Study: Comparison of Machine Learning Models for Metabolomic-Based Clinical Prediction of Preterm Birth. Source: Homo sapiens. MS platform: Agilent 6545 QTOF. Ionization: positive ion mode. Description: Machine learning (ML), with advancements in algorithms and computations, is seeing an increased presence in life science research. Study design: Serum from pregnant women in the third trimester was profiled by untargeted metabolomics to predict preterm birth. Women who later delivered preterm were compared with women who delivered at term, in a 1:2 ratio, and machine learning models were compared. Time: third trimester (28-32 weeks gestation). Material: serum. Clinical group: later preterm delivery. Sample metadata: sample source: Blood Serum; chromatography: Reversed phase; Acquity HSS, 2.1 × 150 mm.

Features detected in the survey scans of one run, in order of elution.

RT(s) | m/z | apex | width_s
248 | 472.241 | 9.0e2 | 6
248 | 147.031 | 7.5e2 | 43
248 | 186.069 | 2.0e3 | 3
248 | 345.197 | 9.1e2 | 6
249 | 205.091 | 2.7e3 | 3
249 | 163.074 | 1.6e3 | 3
249 | 126.091 | 7.2e2 | 3
249 | 241.104 | 3.4e3 | 8
249 | 409.181 | 1.7e3 | 3
249 | 141.091 | 7.7e2 | 6
249 | 201.110 | 1.4e3 | 4
249 | 322.212 | 7.5e2 | 6
250 | 189.050 | 3.0e3 | 3
250 | 263.138 | 9.5e2 | 3
250 | 99.080 | 8.3e2 | 5
250 | 138.044 | 6.7e2 | 3
250 | 221.129 | 3.0e3 | 3
250 | 753.449 | 2.6e3 | 3
250 | 257.099 | 2.0e3 | 3
250 | 127.075 | 1.7e3 | 5
250 | 183.033 | 1.2e3 | 4
250 | 112.533 | 1.1e3 | 4
250 | 434.180 | 5.9e2 | 3
250 | 253.155 | 2.6e3 | 3
250 | 207.107 | 1.5e3 | 3
250 | 202.597 | 7.1e2 | 3
251 | 105.033 | 1.3e3 | 3
251 | 649.227 | 9.1e2 | 3
251 | 622.290 | 6.7e2 | 3
251 | 165.052 | 2.3e3 | 3
251 | 200.164 | 1.2e3 | 3
251 | 125.060 | 1.1e3 | 4
251 | 509.272 | 9.6e2 | 20
251 | 275.139 | 9.5e2 | 4
251 | 135.081 | 7.9e2 | 3
251 | 187.034 | 7.2e2 | 3
251 | 173.081 | 6.7e2 | 4
251 | 333.146 | 4.0e3 | 4
251 | 626.351 | 3.4e3 | 20
251 | 160.134 | 7.7e2 | 3
